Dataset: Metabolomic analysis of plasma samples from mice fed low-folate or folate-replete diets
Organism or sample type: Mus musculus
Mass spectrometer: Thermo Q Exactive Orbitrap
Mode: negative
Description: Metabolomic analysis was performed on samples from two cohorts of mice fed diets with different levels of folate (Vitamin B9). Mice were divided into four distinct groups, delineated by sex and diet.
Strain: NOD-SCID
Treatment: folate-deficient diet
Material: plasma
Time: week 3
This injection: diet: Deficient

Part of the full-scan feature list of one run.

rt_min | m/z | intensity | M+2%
9.53 | 815.029 | 4.7e4 | -
9.55 | 266.089 | 3.9e5 | -
9.55 | 127.898 | 1.3e5 | -
9.55 | 214.833 | 1.3e5 | -
9.55 | 115.004 | 1.0e5 | -
9.55 | 479.925 | 8.4e4 | -
9.55 | 419.958 | 8.1e4 | -
9.55 | 409.099 | 6.1e4 | -
9.55 | 124.019 | 6.0e4 | -
9.55 | 222.099 | 4.2e4 | -
9.55 | 123.978 | 4.0e4 | -
9.55 | 184.062 | 3.9e4 | -
9.57 | 418.002 | 2.8e5 | -
9.57 | 221.801 | 1.4e5 | -
9.57 | 401.947 | 1.3e5 | -
9.57 | 212.835 | 1.3e5 | -
9.57 | 243.018 | 1.1e5 | -
9.57 | 564.999 | 9.7e4 | -
9.57 | 236.078 | 8.9e4 | -
9.57 | 270.096 | 7.1e4 | -
9.57 | 433.975 | 6.9e4 | -
9.57 | 305.012 | 5.9e4 | -
9.57 | 189.077 | 5.6e4 | -
9.57 | 218.011 | 5.2e4 | -
9.57 | 488.106 | 5.1e4 | -
9.57 | 77.970 | 3.9e4 | -
9.59 | 278.043 | 1.7e5 | -
9.59 | 293.082 | 1.0e5 | -
9.59 | 239.141 | 1.0e5 | -
9.59 | 425.041 | 6.8e4 | -
9.59 | 310.997 | 6.6e4 | -
9.59 | 273.008 | 4.6e4 | -
9.59 | 116.935 | 4.1e4 | -
9.59 | 170.834 | 4.1e4 | -
9.61 | 143.108 | 4.2e5 | -
9.61 | 222.044 | 1.7e5 | -
9.61 | 453.928 | 1.3e5 | -
9.61 | 202.120 | 1.1e5 | -
9.61 | 293.100 | 8.9e4 | -
9.61 | 124.046 | 8.5e4 | -
9.61 | 299.970 | 8.2e4 | -
9.61 | 298.973 | 7.9e4 | -
9.61 | 206.011 | 7.2e4 | -
9.61 | 418.115 | 6.6e4 | -
9.61 | 313.052 | 6.0e4 | -
9.63 | 145.051 | 1.8e5 | -
9.63 | 297.048 | 8.8e4 | -
9.63 | 314.041 | 7.2e4 | -
9.63 | 269.965 | 4.1e4 | -
9.65 | 225.796 | 1.1e5 | -
9.65 | 99.045 | 9.7e4 | -
9.65 | 299.098 | 5.9e4 | -
9.65 | 357.940 | 4.4e4 | -
9.67 | 225.100 | 2.0e5 | -
9.67 | 144.067 | 1.1e5 | -
9.67 | 170.046 | 9.1e4 | -
9.67 | 265.020 | 8.6e4 | -
9.67 | 313.114 | 6.9e4 | -
9.67 | 288.910 | 5.4e4 | -
9.67 | 243.147 | 4.3e4 | -
9.69 | 208.935 | 2.6e5 | -
9.69 | 116.929 | 7.2e4 | -
9.69 | 207.037 | 6.9e4 | -
9.69 | 301.059 | 6.0e4 | -
9.69 | 206.047 | 5.5e4 | -
9.69 | 321.131 | 4.1e4 | -
9.71 | 324.094 | 3.0e5 | -
9.71 | 174.955 | 1.3e5 | -
9.71 | 166.030 | 1.2e5 | -
9.71 | 898.414 | 9.6e4 | -
9.71 | 156.944 | 6.2e4 | -
9.71 | 161.057 | 6.2e4 | -
9.71 | 217.072 | 5.0e4 | -
9.71 | 211.098 | 4.7e4 | -
9.71 | 342.099 | 4.7e4 | -
9.71 | 111.020 | 4.6e4 | -
9.72 | 896.910 | 5.0e5 | -
9.72 | 319.028 | 1.6e5 | -
9.72 | 239.065 | 1.3e5 | -
9.72 | 364.081 | 5.0e4 | -
9.72 | 231.982 | 4.2e4 | -
9.72 | 298.914 | 4.1e4 | -
9.74 | 251.032 | 3.1e5 | -
9.74 | 272.087 | 1.7e5 | -
9.74 | 204.052 | 1.4e5 | -
9.74 | 199.073 | 1.3e5 | -
9.74 | 261.073 | 1.1e5 | -
9.74 | 238.109 | 1.1e5 | -
9.74 | 86.025 | 9.8e4 | -
9.74 | 193.036 | 7.6e4 | -
9.74 | 329.031 | 6.3e4 | -
9.74 | 297.083 | 5.0e4 | -
9.74 | 232.047 | 4.1e4 | -
9.74 | 258.071 | 4.0e4 | -
9.76 | 446.153 | 1.5e5 | -
9.76 | 286.912 | 1.3e5 | -
9.76 | 210.932 | 1.2e5 | -
9.76 | 288.106 | 1.1e5 | -
9.76 | 243.063 | 8.8e4 | -
9.76 | 208.010 | 7.1e4 | -
9.76 | 72.009 | 7.0e4 | -
9.76 | 180.031 | 4.2e4 | -
9.78 | 897.412 | 4.5e5 | -
9.78 | 265.083 | 2.4e5 | -
9.78 | 897.913 | 2.1e5 | -
9.78 | 235.067 | 1.7e5 | -
9.78 | 144.028 | 1.2e5 | -
9.78 | 292.892 | 1.1e5 | -
9.78 | 597.601 | 1.1e5 | -
9.78 | 234.922 | 8.4e4 | -
9.78 | 175.062 | 8.0e4 | -
9.78 | 253.042 | 7.5e4 | -
9.78 | 413.086 | 7.2e4 | -
9.78 | 628.180 | 6.0e4 | -
9.78 | 145.992 | 5.9e4 | -
9.78 | 315.124 | 5.0e4 | -
9.78 | 173.057 | 4.7e4 | -
9.78 | 221.155 | 4.2e4 | -
9.80 | 74.025 | 4.9e5 | -
9.80 | 355.979 | 2.7e5 | 12
9.80 | 282.008 | 2.1e5 | -
9.80 | 308.043 | 1.5e5 | -
9.80 | 279.000 | 1.3e5 | -
9.80 | 233.925 | 1.2e5 | -
9.80 | 337.968 | 1.1e5 | -
9.80 | 538.003 | 1.1e5 | -
9.80 | 77.029 | 9.8e4 | -
9.80 | 310.903 | 9.7e4 | -
9.80 | 182.013 | 9.6e4 | -
9.80 | 433.058 | 9.6e4 | -
9.80 | 279.998 | 8.3e4 | -
9.80 | 236.106 | 6.0e4 | -
9.80 | 164.003 | 4.9e4 | -
9.80 | 275.024 | 4.8e4 | -
9.80 | 144.016 | 4.7e4 | -
9.80 | 908.401 | 4.4e4 | -
9.80 | 292.068 | 4.3e4 | -
9.82 | 219.993 | 1.1e5 | -
9.82 | 238.040 | 9.0e4 | -
9.82 | 165.092 | 7.4e4 | -
9.82 | 364.039 | 5.9e4 | -
9.82 | 468.012 | 5.6e4 | -
9.82 | 205.072 | 5.5e4 | -
9.82 | 284.990 | 5.3e4 | -
9.82 | 148.062 | 5.2e4 | -
9.82 | 188.000 | 4.2e4 | -
9.82 | 370.870 | 4.0e4 | -
9.84 | 237.125 | 2.9e5 | -
9.84 | 382.101 | 2.6e5 | -
9.84 | 301.114 | 2.0e5 | -
9.84 | 191.057 | 1.0e5 | -
9.84 | 337.079 | 9.5e4 | -
9.84 | 189.041 | 9.0e4 | -
9.84 | 340.069 | 5.8e4 | -
9.84 | 323.096 | 5.0e4 | -
9.84 | 302.056 | 5.0e4 | -
9.86 | 139.007 | 3.3e5 | -
9.86 | 273.071 | 7.2e4 | -
9.86 | 299.057 | 6.9e4 | -
9.86 | 279.085 | 6.8e4 | -
9.86 | 260.078 | 5.5e4 | -
9.86 | 152.066 | 5.4e4 | -
9.86 | 494.176 | 4.9e4 | -
9.86 | 315.025 | 4.6e4 | -
9.88 | 125.900 | 2.3e5 | -
9.88 | 205.833 | 1.4e5 | -
9.88 | 320.012 | 1.3e5 | -
9.88 | 483.139 | 1.1e5 | -
9.88 | 326.026 | 9.6e4 | -
9.88 | 293.043 | 7.8e4 | -
9.88 | 216.831 | 5.7e4 | -
9.88 | 214.035 | 4.1e4 | -
9.90 | 151.057 | 4.7e5 | -
9.90 | 102.056 | 3.3e5 | -
9.90 | 168.028 | 3.2e5 | -
9.90 | 321.086 | 2.2e5 | -
9.90 | 321.096 | 1.7e5 | -
9.90 | 306.077 | 1.6e5 | -
9.90 | 397.990 | 1.3e5 | -
9.90 | 404.003 | 1.0e5 | -
9.90 | 343.078 | 9.6e4 | -
9.90 | 329.125 | 8.6e4 | -
9.90 | 327.110 | 8.0e4 | -
9.90 | 349.055 | 6.7e4 | -
9.90 | 208.021 | 6.7e4 | -
9.90 | 343.113 | 6.2e4 | -
9.90 | 907.899 | 4.9e4 | -
9.90 | 122.025 | 4.3e4 | -
9.90 | 357.135 | 3.9e4 | -
9.92 | 343.124 | 4.7e5 | -
9.92 | 107.067 | 2.6e5 | -
9.92 | 365.106 | 2.4e5 | -
9.92 | 315.082 | 1.1e5 | -
9.92 | 212.045 | 9.7e4 | -
9.92 | 129.033 | 8.4e4 | -
9.92 | 131.079 | 7.7e4 | -
9.92 | 133.046 | 7.1e4 | -
9.92 | 488.163 | 6.1e4 | -
9.92 | 327.156 | 5.8e4 | -
9.92 | 216.052 | 5.7e4 | -
9.92 | 365.060 | 5.0e4 | -
9.92 | 337.062 | 4.5e4 | -
9.92 | 131.076 | 4.3e4 | -
9.94 | 349.138 | 3.5e5 | -
9.94 | 299.104 | 2.0e5 | -
9.94 | 371.120 | 1.9e5 | -
9.94 | 175.086 | 1.5e5 | -
9.94 | 516.206 | 1.1e5 | -
9.94 | 269.076 | 8.6e4 | -
9.94 | 321.142 | 6.7e4 | -
9.94 | 408.021 | 5.8e4 | -
9.94 | 151.063 | 5.4e4 | -
9.94 | 562.184 | 5.0e4 | -
9.94 | 381.080 | 4.8e4 | -
9.94 | 144.111 | 4.3e4 | -
9.94 | 267.012 | 4.0e4 | -
9.96 | 177.041 | 2.2e5 | -
9.96 | 385.177 | 1.8e5 | -
9.96 | 132.080 | 1.2e5 | -
9.96 | 157.062 | 1.2e5 | -
9.96 | 568.246 | 1.2e5 | -
9.96 | 426.032 | 9.7e4 | -
9.96 | 185.057 | 9.0e4 | -
9.96 | 546.250 | 6.0e4 | -
9.96 | 178.060 | 5.0e4 | -
9.96 | 309.081 | 4.5e4 | -
9.96 | 518.163 | 4.3e4 | -
9.98 | 348.055 | 3.9e5 | -
9.98 | 236.063 | 2.0e5 | -
9.98 | 393.149 | 1.1e5 | -
9.98 | 387.141 | 9.6e4 | -
9.98 | 156.031 | 8.9e4 | -
9.98 | 356.040 | 6.0e4 | -
9.98 | 214.069 | 5.7e4 | -
9.98 | 203.068 | 4.4e4 | -
9.98 | 252.019 | 4.1e4 | -
10.00 | 130.051 | 5.1e5 | -
10.00 | 305.088 | 5.3e4 | -
10.00 | 182.059 | 4.9e4 | -
10.00 | 254.061 | 4.5e4 | -
10.00 | 818.857 | 3.9e4 | -
10.02 | 283.105 | 3.3e5 | -
10.02 | 300.050 | 2.9e5 | -
10.02 | 142.051 | 1.8e5 | -
10.02 | 379.122 | 7.8e4 | -
10.02 | 302.036 | 7.1e4 | -
10.02 | 230.046 | 5.1e4 | -
10.04 | 334.119 | 1.5e5 | -
10.04 | 357.140 | 8.8e4 | -
10.04 | 267.073 | 7.8e4 | -
10.04 | 329.109 | 6.4e4 | -
10.06 | 182.044 | 2.3e5 | -
10.06 | 186.041 | 6.8e4 | -
10.06 | 242.997 | 6.2e4 | -
10.06 | 251.004 | 5.0e4 | -
10.06 | 342.074 | 4.0e4 | -
10.06 | 334.107 | 3.9e4 | -
10.08 | 245.013 | 3.3e5 | -
10.08 | 115.004 | 1.2e5 | -
10.08 | 139.045 | 1.0e5 | -
10.08 | 320.092 | 5.8e4 | -
10.08 | 356.101 | 5.7e4 | -
10.08 | 328.982 | 5.3e4 | -
10.10 | 92.048 | 4.5e5 | -
10.10 | 136.038 | 3.6e5 | -
10.10 | 297.071 | 2.4e5 | -
10.10 | 136.044 | 1.3e5 | -
10.10 | 163.025 | 1.2e5 | -
10.10 | 119.030 | 1.2e5 | -
10.10 | 243.063 | 8.9e4 | -
10.10 | 177.021 | 5.6e4 | -
10.10 | 194.005 | 5.2e4 | -
10.10 | 174.997 | 5.2e4 | -
10.10 | 222.037 | 4.9e4 | -
10.12 | 91.022 | 5.0e5 | -
10.12 | 119.017 | 2.1e5 | -
10.12 | 292.061 | 1.9e5 | -
10.12 | 388.984 | 1.9e5 | -
10.12 | 154.013 | 1.7e5 | -
10.12 | 133.028 | 1.3e5 | -
10.12 | 78.959 | 8.3e4 | -
10.12 | 383.974 | 8.1e4 | -
10.12 | 479.158 | 6.9e4 | -
10.12 | 624.149 | 5.9e4 | -
10.12 | 410.974 | 5.0e4 | -
10.12 | 466.961 | 4.2e4 | -
10.12 | 319.053 | 4.1e4 | -
10.12 | 264.987 | 3.9e4 | -
10.14 | 199.016 | 1.1e5 | -
10.14 | 331.037 | 9.4e4 | -
10.14 | 311.007 | 8.8e4 | -
10.16 | 240.001 | 8.7e4 | -
10.16 | 382.095 | 4.8e4 | -
10.16 | 194.013 | 4.6e4 | -
10.16 | 343.021 | 4.4e4 | -
10.18 | 326.962 | 3.8e5 | -
10.18 | 248.984 | 3.0e5 | -
10.18 | 212.963 | 2.3e5 | -
10.18 | 264.041 | 1.8e5 | -
10.18 | 211.002 | 9.5e4 | -
10.18 | 386.929 | 5.6e4 | -
10.18 | 334.948 | 5.1e4 | -
10.18 | 202.036 | 5.0e4 | -
10.18 | 272.884 | 4.7e4 | -
10.18 | 365.003 | 4.5e4 | -
10.18 | 475.967 | 4.5e4 | -
10.18 | 274.981 | 4.4e4 | -
10.20 | 194.906 | 2.1e5 | -
10.20 | 192.989 | 2.0e5 | -
10.20 | 254.035 | 1.6e5 | -
10.20 | 404.940 | 1.0e5 | -
10.20 | 207.831 | 5.3e4 | -
10.20 | 241.095 | 5.1e4 | -
10.20 | 252.956 | 4.9e4 | -
10.20 | 422.950 | 4.8e4 | -
10.21 | 154.999 | 7.6e4 | -
10.21 | 214.971 | 4.3e4 | -
10.23 | 268.087 | 1.1e5 | -
10.23 | 277.057 | 7.2e4 | -
10.23 | 335.063 | 4.8e4 | -
10.25 | 117.020 | 4.5e5 | -
10.25 | 286.913 | 1.4e5 | -
10.25 | 210.932 | 1.1e5 | -
10.25 | 278.001 | 9.0e4 | -
10.25 | 293.892 | 6.1e4 | -
10.25 | 220.937 | 5.7e4 | -
10.25 | 294.889 | 4.5e4 | -
10.25 | 316.982 | 4.2e4 | -
10.27 | 173.958 | 3.5e5 | -
10.27 | 292.892 | 2.7e5 | -
10.27 | 164.057 | 2.4e5 | -
10.27 | 233.925 | 1.4e5 | -
10.27 | 288.910 | 6.1e4 | -
10.29 | 155.947 | 1.8e5 | -
10.29 | 318.069 | 1.1e5 | -
10.29 | 234.922 | 9.0e4 | -
10.29 | 370.870 | 6.1e4 | -
10.29 | 411.091 | 5.3e4 | -
10.29 | 467.142 | 5.0e4 | -
10.29 | 313.932 | 3.9e4 | -
10.31 | 296.087 | 4.5e5 | -
10.31 | 208.935 | 2.7e5 | -
10.31 | 174.955 | 2.2e5 | -
10.31 | 122.025 | 2.0e5 | -
10.31 | 256.094 | 1.3e5 | -
10.31 | 190.019 | 1.3e5 | -
10.31 | 363.984 | 5.9e4 | -
10.31 | 377.205 | 5.6e4 | -
10.31 | 337.899 | 5.2e4 | -
10.31 | 312.061 | 4.5e4 | -
10.31 | 190.036 | 4.1e4 | -
10.33 | 166.015 | 3.7e5 | -
10.33 | 112.041 | 2.4e5 | -
10.33 | 198.955 | 1.8e5 | -
10.33 | 156.944 | 1.3e5 | -
10.33 | 133.015 | 1.1e5 | -
10.33 | 253.033 | 8.3e4 | -
10.33 | 406.903 | 6.2e4 | -
10.33 | 141.067 | 4.9e4 | -
10.35 | 203.068 | 2.8e5 | -
10.35 | 210.029 | 2.5e5 | -
10.35 | 232.011 | 1.3e5 | -
10.35 | 357.105 | 1.2e5 | -
10.35 | 78.959 | 1.1e5 | -
10.35 | 296.039 | 1.1e5 | -
10.35 | 192.019 | 4.6e4 | -
10.35 | 243.099 | 4.0e4 | -
10.37 | 185.057 | 2.4e5 | -
10.37 | 193.036 | 2.1e5 | -
10.37 | 225.050 | 8.6e4 | -
10.37 | 174.963 | 5.0e4 | -
10.37 | 328.926 | 4.6e4 | -
10.39 | 325.114 | 7.0e4 | -
10.39 | 335.903 | 5.3e4 | -
10.39 | 114.902 | 3.9e4 | -
10.41 | 251.004 | 2.0e5 | -
10.41 | 194.940 | 1.3e5 | -
10.41 | 328.982 | 1.3e5 | -
10.41 | 169.099 | 1.1e5 | -
10.41 | 204.914 | 6.4e4 | -
10.41 | 324.946 | 5.5e4 | -
10.41 | 250.008 | 5.0e4 | -
10.43 | 123.902 | 4.3e5 | -
10.43 | 148.034 | 3.0e5 | -
10.43 | 73.030 | 2.1e5 | -
10.43 | 188.940 | 8.6e4 | -
10.43 | 157.015 | 7.0e4 | -
10.43 | 398.973 | 6.4e4 | -
10.43 | 327.034 | 4.3e4 | -
10.43 | 147.024 | 4.1e4 | -
10.45 | 228.932 | 9.3e4 | -
10.45 | 276.932 | 9.1e4 | -
10.45 | 260.024 | 8.3e4 | -
10.45 | 257.925 | 7.7e4 | -
10.45 | 180.959 | 6.4e4 | -
10.45 | 246.969 | 4.8e4 | -
10.45 | 327.986 | 3.9e4 | -
10.47 | 258.921 | 2.7e5 | -
10.47 | 336.899 | 2.2e5 | -
10.47 | 310.903 | 1.6e5 | -
